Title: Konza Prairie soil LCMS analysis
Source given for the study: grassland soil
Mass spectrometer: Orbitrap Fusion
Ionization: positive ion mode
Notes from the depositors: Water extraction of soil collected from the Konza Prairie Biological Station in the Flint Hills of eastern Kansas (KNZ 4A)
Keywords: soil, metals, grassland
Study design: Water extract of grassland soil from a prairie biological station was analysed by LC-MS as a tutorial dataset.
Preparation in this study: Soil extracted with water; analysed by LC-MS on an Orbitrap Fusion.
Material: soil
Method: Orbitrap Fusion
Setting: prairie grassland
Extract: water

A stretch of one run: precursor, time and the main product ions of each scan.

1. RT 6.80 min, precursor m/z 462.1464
Mass	Abund
72.899	9
90.951	14
148.948	17
167.041	12
223.039	3
225.030	8
325.022	8
340.935	43
358.874	100
360.092	3
360.947	2
429.103	2

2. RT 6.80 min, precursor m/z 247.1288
Mass	Abund
84.039	12
84.874	4
127.952	100
143.003	11
158.873	7
170.083	6
176.836	4
204.799	2

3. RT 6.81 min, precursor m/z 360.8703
Mass	Abund
84.878	20
148.933	13
158.876	27
186.918	70
204.073	18
204.906	53
210.942	13
214.978	67
219.020	15
222.896	16
232.798	100
239.015	42
250.115	34
250.912	23
254.007	15
261.097	26
267.332	14
288.738	20
296.932	28
332.906	13
333.668	28
343.169	24

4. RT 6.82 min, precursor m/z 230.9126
Mass	Abund
69.954	62
70.927	11
84.033	11
84.914	43
87.999	62
95.048	8
111.947	29
112.940	7
115.961	89
120.082	11
125.022	19
135.839	6
141.024	12
153.997	58
160.981	10
170.998	42
172.071	100
184.958	11
188.849	12
195.999	70
199.035	7
216.908	6

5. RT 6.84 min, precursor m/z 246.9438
Mass	Abund
60.070	17
84.109	10
85.051	2
127.978	100
143.020	11
158.826	4
169.955	6

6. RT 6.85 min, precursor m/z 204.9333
Mass	Abund
56.901	16
59.958	23
84.881	32
98.984	10
100.000	42
101.994	9
104.946	16
114.998	8
118.044	16
128.019	8
133.028	8
141.000	17
144.884	18
146.056	39
148.983	25
158.866	100
163.088	11
171.913	8
173.067	10
176.871	52
187.095	9
194.969	10

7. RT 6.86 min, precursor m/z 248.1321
Mass	Abund
59.894	24
60.977	9
82.926	3
84.043	18
84.966	10
99.998	2
110.907	3
127.990	100
128.932	99
143.030	8
144.002	12
170.011	3
171.017	10
188.015	2

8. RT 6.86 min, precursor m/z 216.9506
Mass	Abund
56.909	39
59.049	30
59.913	25
66.945	19
83.018	49
84.072	36
84.905	80
97.077	33
99.131	19
100.940	29
111.025	52
115.981	24
127.017	17
139.039	15
139.884	16
142.917	37
154.048	14
155.005	100
161.193	15
171.088	33
173.063	97
200.203	26

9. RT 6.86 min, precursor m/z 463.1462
Mass	Abund
72.897	14
90.926	15
91.996	3
148.986	17
149.941	5
166.978	6
223.090	5
223.918	6
225.011	4
226.067	4
244.962	3
288.875	12
325.985	8
341.033	14
341.953	42
343.918	7
358.859	37
359.893	100
360.998	4
362.814	6
388.822	4
429.906	4

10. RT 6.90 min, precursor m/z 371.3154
Mass	Abund
54.990	7
57.023	8
70.958	31
72.966	25
82.944	7
90.969	53
100.951	74
111.028	62
129.028	99
146.979	32
204.931	8
208.851	17
230.995	8
233.026	8
266.837	6
269.043	16
281.053	10
284.198	7
284.924	100
286.056	7
299.130	17
313.986	6

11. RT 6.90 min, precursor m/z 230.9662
Mass	Abund
59.907	13
69.902	19
70.942	10
84.878	2
86.014	2
87.959	25
95.007	9
112.025	38
113.027	7
115.997	11
125.095	3
130.047	18
154.034	34
170.988	6
171.971	100
195.909	12

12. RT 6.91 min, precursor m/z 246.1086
Mass	Abund
72.955	2
98.060	3
99.001	3
125.047	7
130.035	3
143.951	9
151.051	4
157.942	9
161.016	2
168.981	4
169.938	7
228.034	22
228.996	100

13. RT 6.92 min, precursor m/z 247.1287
Mass	Abund
84.066	10
127.980	100
143.021	10
158.820	2
169.985	6

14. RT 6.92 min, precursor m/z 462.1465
Mass	Abund
72.960	9
90.996	14
149.031	16
223.050	6
224.921	9
324.914	9
340.974	42
342.961	3
358.903	100
361.773	4
429.063	5

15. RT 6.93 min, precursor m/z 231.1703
Mass	Abund
59.918	11
69.904	22
70.898	7
84.908	2
87.935	23
95.060	6
112.007	43
113.086	7
116.126	9
125.031	5
130.031	15
150.128	2
154.025	28
170.992	4
171.981	100
196.065	5

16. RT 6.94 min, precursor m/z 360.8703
Mass	Abund
84.896	11
158.829	25
164.037	11
176.951	11
186.892	12
204.828	40
207.252	17
214.842	51
220.070	8
232.804	100
236.871	11
239.020	9
250.811	10
256.831	10
259.013	10
260.827	9
272.997	23
284.727	10
289.012	8
297.331	19
298.996	15
316.926	26

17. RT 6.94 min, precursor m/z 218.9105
Mass	Abund
56.910	15
84.033	12
101.008	14
102.972	10
105.007	19
106.978	12
130.941	34
132.988	35
141.045	19
144.927	12
147.007	13
148.877	23
158.875	100
160.905	18
162.812	23
172.869	40
174.042	12
176.201	21
176.880	84
194.822	22
203.126	30
204.929	16

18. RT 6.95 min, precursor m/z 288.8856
Mass	Abund
129.887	19
159.083	12
176.838	10
185.157	15
191.000	14
192.908	10
197.009	30
199.090	33
201.031	12
208.911	12
214.833	19
216.829	11
224.948	15
228.868	19
230.015	10
240.018	18
242.262	11
243.042	94
245.087	26
252.882	10
260.921	100
271.060	14

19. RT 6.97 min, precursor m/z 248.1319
Mass	Abund
59.917	23
81.970	3
83.065	2
83.959	12
84.890	9
127.901	90
128.945	100
130.053	2
143.072	4
144.003	15
169.913	3
170.979	7
176.808	3
187.935	2
231.060	3

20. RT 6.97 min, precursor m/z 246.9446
Mass	Abund
59.997	18
84.016	9
85.029	3
128.016	100
143.044	11
158.800	5
169.984	6
176.888	2

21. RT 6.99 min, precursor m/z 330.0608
Mass	Abund
90.888	87
98.907	14
148.161	7
149.020	47
153.861	14
200.019	11
213.042	8
223.122	40
225.032	82
227.020	10
232.796	7
238.036	31
240.037	7
241.947	8
246.129	6
253.987	7
256.003	49
265.990	21
268.029	9
271.918	7
283.920	100
301.924	43

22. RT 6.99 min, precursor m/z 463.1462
Mass	Abund
73.013	9
73.928	3
90.935	10
148.969	15
167.011	8
167.987	4
224.002	5
225.936	6
288.909	12
325.064	4
326.072	9
341.053	14
341.889	58
344.004	4
354.984	4
358.931	38
359.872	100
360.784	4
363.125	4
365.287	3
418.915	4
430.115	8

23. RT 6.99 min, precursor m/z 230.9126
Mass	Abund
60.019	9
69.951	24
71.036	7
87.944	29
94.969	7
111.957	32
112.942	7
116.021	13
125.086	2
129.960	18
153.956	37
170.975	9
172.038	100
196.109	11

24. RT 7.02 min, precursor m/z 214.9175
Mass	Abund
69.912	31
72.028	43
73.978	8
82.945	6
95.025	8
100.049	4
108.970	3
112.988	3
116.042	28
118.953	8
130.904	6
132.932	10
140.928	4
152.179	4
158.797	19
160.106	4
161.005	4
164.936	4
174.870	3
176.209	4
176.874	16
198.014	100

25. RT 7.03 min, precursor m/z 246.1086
Mass	Abund
57.909	11
59.894	19
98.938	5
115.080	2
124.982	6
130.081	3
133.063	2
143.915	6
150.947	4
157.996	14
168.915	7
170.016	8
186.976	3
227.972	24
228.993	100

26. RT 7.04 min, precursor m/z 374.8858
Mass	Abund
90.999	15
109.010	11
159.003	14
176.839	11
187.163	21
190.811	13
205.010	15
213.189	25
235.977	9
239.897	11
250.288	15
260.887	12
268.127	10
283.951	15
287.178	11
288.733	100
290.887	10
294.107	16
298.946	25
324.901	20
329.075	24
357.028	27

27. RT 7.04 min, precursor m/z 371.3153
Mass	Abund
71.045	15
72.911	37
91.000	27
100.964	82
111.037	75
127.113	8
129.039	100
146.942	61
186.826	10
214.864	9
233.009	23
250.154	7
253.160	8
260.984	14
266.838	12
268.135	7
276.093	8
281.028	11
284.940	99
299.136	8
301.842	9
323.245	8

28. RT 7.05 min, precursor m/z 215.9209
Mass	Abund
56.940	47
83.072	31
84.901	42
85.933	31
95.120	23
98.996	33
105.080	32
116.034	32
123.020	17
135.057	60
139.006	26
141.971	60
153.025	20
156.036	30
163.104	48
170.006	17
170.923	19
180.922	24
188.016	100
192.137	17
197.907	54
198.972	41

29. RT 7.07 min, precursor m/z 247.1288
Mass	Abund
59.907	18
83.980	11
127.955	100
143.016	12
158.834	15
169.979	7
186.945	5
204.879	4
214.827	2

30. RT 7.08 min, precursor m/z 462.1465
Mass	Abund
72.887	12
91.046	13
148.941	22
166.853	11
222.946	6
224.903	13
324.837	7
341.029	46
342.926	5
358.891	100
361.686	2
362.800	3
364.425	3
429.110	4

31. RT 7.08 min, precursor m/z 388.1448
Mass	Abund
68.999	5
70.966	4
80.933	24
84.970	11
96.933	21
98.957	7
100.998	4
108.932	100
111.011	8
127.015	17
128.925	10
131.041	8
140.938	14
145.012	10
146.993	4
158.931	2
162.866	17
172.951	4
180.945	16
285.002	8
302.986	3
311.995	2

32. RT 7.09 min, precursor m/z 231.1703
Mass	Abund
59.963	12
70.019	48
71.003	11
84.914	15
87.962	53
92.931	6
95.112	8
111.988	23
113.049	7
115.991	55
125.063	15
130.009	18
141.169	5
154.030	16
171.057	21
171.993	100
176.867	6
185.024	8
188.912	8
196.031	71
212.966	7
217.017	6

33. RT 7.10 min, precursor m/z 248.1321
Mass	Abund
59.956	13
69.023	6
73.881	6
84.093	22
102.870	7
125.029	8
127.872	80
128.864	100
133.018	14
144.111	14
147.063	7
158.861	6
161.025	9
168.904	7
170.058	9
176.157	6
176.979	8
187.918	23
203.984	6
205.891	6
229.944	11
233.189	10

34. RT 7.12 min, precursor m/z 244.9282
Mass	Abund
69.955	100
81.067	23
87.077	35
111.893	32
116.049	30
131.099	48
132.893	27
135.066	19
136.166	33
138.976	23
146.944	44
149.057	20
166.876	64
185.933	23
186.887	57
192.103	47
195.170	34
199.005	94
202.881	18
212.795	29
227.979	28
231.199	51

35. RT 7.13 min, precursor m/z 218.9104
Mass	Abund
80.877	8
84.991	21
98.915	7
102.976	6
104.905	8
113.063	6
130.938	26
134.952	8
136.989	10
140.832	12
144.125	7
148.922	11
158.803	100
160.994	9
162.919	8
172.950	8
176.802	77
186.787	13
191.005	16
201.079	11
203.176	30
204.884	17

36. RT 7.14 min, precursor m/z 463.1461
Mass	Abund
72.901	13
74.016	5
90.879	22
148.953	18
149.903	8
166.842	12
224.960	7
225.986	11
276.234	4
288.923	13
290.756	3
321.665	8
324.878	5
326.008	11
340.939	22
342.014	65
343.055	4
344.069	11
358.988	49
359.911	100
360.757	4
362.263	5

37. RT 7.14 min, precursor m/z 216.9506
Mass	Abund
54.915	2
55.923	7
74.019	46
83.926	4
84.896	3
101.066	3
111.124	3
113.996	3
115.996	100
154.941	4
171.049	8
199.143	3

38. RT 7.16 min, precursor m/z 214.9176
Mass	Abund
69.878	10
71.896	82
73.982	9
83.082	4
84.009	6
94.968	7
102.990	5
105.027	5
109.108	12
112.132	5
115.974	10
123.095	8
132.943	8
136.963	5
142.045	5
150.867	4
155.052	6
158.817	21
169.020	100
176.172	4
176.986	19
198.068	40

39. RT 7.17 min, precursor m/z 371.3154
Mass	Abund
57.054	8
71.062	9
72.931	24
90.960	20
101.016	65
111.048	66
128.951	100
147.052	50
149.088	10
186.822	12
204.946	8
232.829	12
242.934	7
250.239	8
259.023	10
266.994	7
285.082	80
293.229	9
298.812	22
325.225	7
352.957	8
354.938	9

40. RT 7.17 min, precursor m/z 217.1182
Mass	Abund
55.918	6
69.886	40
84.013	2
97.999	2
111.017	4
113.998	3
116.081	100
155.117	7
171.022	6
172.086	2
175.077	3
182.153	2
217.121	8

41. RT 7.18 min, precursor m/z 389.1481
Mass	Abund
80.888	21
85.008	9
109.050	100
110.020	67
128.908	34
141.155	13
142.020	13
147.002	30
162.851	9
163.960	9
180.982	11
181.897	13
241.029	12
242.974	9
251.901	8
259.929	10
260.882	14
284.933	11
288.943	24
312.909	51
328.710	9
357.299	9

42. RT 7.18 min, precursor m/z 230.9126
Mass	Abund
59.949	5
69.912	52
87.894	46
116.041	100
125.021	28
129.006	7
132.901	8
141.180	11
143.050	9
144.051	6
153.133	5
153.973	15
161.042	8
169.974	8
171.049	25
172.027	20
185.133	34
186.984	7
189.078	11
196.017	96
213.125	6
214.007	6

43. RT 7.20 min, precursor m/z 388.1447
Mass	Abund
68.944	6
70.917	5
80.902	31
84.896	16
86.929	5
96.855	21
98.879	10
101.030	8
108.926	100
110.944	11
112.956	5
127.013	18
128.970	16
130.924	8
140.971	22
145.055	13
146.899	10
163.016	10
172.897	5
181.010	18
285.004	10
355.144	3

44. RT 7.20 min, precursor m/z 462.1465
Mass	Abund
72.897	9
90.956	14
148.931	21
166.972	12
222.937	6
224.982	10
324.949	5
341.015	41
342.961	4
355.203	3
358.844	100
361.704	3
428.949	4

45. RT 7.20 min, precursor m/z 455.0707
Mass	Abund
172.874	8
183.011	9
201.015	18
210.939	11
224.859	11
228.942	9
236.920	30
246.891	8
253.041	10
254.876	9
261.077	20
288.928	100
290.896	7
306.996	80
309.363	9
313.089	9
330.924	14
341.058	10
346.866	9
358.985	11
377.055	17
394.991	29

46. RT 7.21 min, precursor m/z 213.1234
Mass	Abund
69.929	100
70.991	3
84.926	14
102.880	5
116.025	21
121.033	2
135.090	3

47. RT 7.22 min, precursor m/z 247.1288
Mass	Abund
59.921	15
83.979	9
84.946	50
98.135	4
102.992	17
116.086	7
120.870	10
127.974	100
142.980	11
158.839	95
169.970	6
172.939	5
175.943	14
176.786	67
186.979	25
193.111	4
194.841	12
201.037	5
214.843	11
219.036	5
222.902	5
232.900	14

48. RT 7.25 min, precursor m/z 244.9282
Mass	Abund
72.999	14
82.999	22
85.027	37
86.915	20
93.034	24
97.085	18
122.974	20
130.932	21
136.989	57
138.113	13
141.001	13
150.082	18
166.886	15
171.081	98
184.961	33
186.827	22
191.038	25
195.021	13
198.990	37
204.960	17
216.948	100
227.112	18

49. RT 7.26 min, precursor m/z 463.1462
Mass	Abund
73.020	19
91.012	17
92.000	4
149.032	20
149.931	7
167.060	5
224.012	6
224.959	11
225.971	13
238.949	3
287.061	3
288.828	8
326.067	7
340.845	25
341.886	41
342.879	3
355.941	6
358.945	35
359.955	100
375.866	4
419.046	3
430.165	7

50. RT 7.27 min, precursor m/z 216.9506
Mass	Abund
55.926	3
69.897	28
73.957	49
83.032	3
83.941	2
84.915	2
110.984	3
114.009	3
116.001	100
155.056	4
171.085	5

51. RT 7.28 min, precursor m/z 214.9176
Mass	Abund
56.933	9
69.949	35
71.890	100
73.976	13
88.883	6
94.972	6
109.133	9
111.928	17
116.031	6
116.920	6
121.126	5
123.020	10
128.008	5
132.836	11
142.000	5
154.813	5
158.836	18
169.095	54
176.849	15
179.108	4
198.163	38
200.848	4

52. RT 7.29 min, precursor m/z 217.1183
Mass	Abund
69.889	31
73.982	42
83.973	3
110.998	3
115.143	2
116.005	100
154.947	5
171.062	2
172.992	2

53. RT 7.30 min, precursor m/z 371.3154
Mass	Abund
56.919	8
70.982	16
72.909	20
90.964	28
100.972	54
111.004	39
128.926	100
147.043	40
204.888	15
205.975	9
212.804	6
223.009	6
231.969	6
232.814	9
238.015	5
267.020	6
268.933	8
284.930	98
292.942	12
303.998	6
312.977	8
338.891	7

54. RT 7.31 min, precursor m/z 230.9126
Mass	Abund
69.957	38
84.941	21
87.922	32
103.012	4
106.995	4
116.001	100
125.027	15
128.023	6
139.018	5
150.005	5
154.878	4
167.108	6
168.170	7
170.929	28
172.191	9
173.010	4
177.133	4
185.071	14
195.082	5
196.052	76
214.128	4
216.825	4

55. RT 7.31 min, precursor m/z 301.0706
Mass	Abund
158.894	5
180.956	3
189.830	8
192.800	4
206.893	4
207.942	6
208.964	3
210.954	100
212.126	2
215.007	12
219.151	6
228.845	51
230.058	4
232.732	8
236.900	3
246.942	3
255.098	4
283.059	4
286.792	3

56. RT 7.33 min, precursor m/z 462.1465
Mass	Abund
72.894	11
91.028	11
148.971	12
166.825	11
223.080	5
225.001	9
324.999	7
340.942	48
341.833	3
357.970	3
358.934	100
429.106	5

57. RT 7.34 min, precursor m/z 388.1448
Mass	Abund
56.958	13
70.946	18
80.945	28
83.006	10
85.013	21
96.939	15
98.959	18
101.052	44
108.953	100
110.940	46
129.026	91
130.972	13
146.998	61
148.984	8
162.898	17
236.789	13
267.876	9
284.985	51
286.102	14
308.125	10
355.040	37
355.829	14

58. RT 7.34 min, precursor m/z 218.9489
Mass	Abund
69.015	9
73.908	10
81.071	10
84.045	10
85.044	16
92.071	8
99.027	23
104.966	17
116.021	11
117.120	9
130.966	22
132.888	16
146.866	13
158.871	100
160.966	13
163.176	8
172.867	34
175.061	16
186.918	31
194.930	14
203.013	35
204.804	21

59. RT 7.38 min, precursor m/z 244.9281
Mass	Abund
56.966	57
83.964	37
116.062	28
124.087	40
127.027	22
144.075	34
152.942	63
157.011	51
158.927	56
163.918	64
164.907	23
171.958	22
177.112	49
185.023	24
187.084	46
188.079	27
192.082	21
192.958	31
199.024	100
204.058	23
216.828	64
227.141	20

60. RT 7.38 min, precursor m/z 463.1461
Mass	Abund
73.043	8
90.935	10
92.008	6
148.915	25
150.012	10
166.865	6
167.982	6
223.061	5
224.918	11
226.027	6
288.890	11
325.055	6
325.990	12
341.038	19
341.910	48
343.089	8
344.281	8
358.024	6
358.928	25
359.864	100
364.209	4
430.099	5
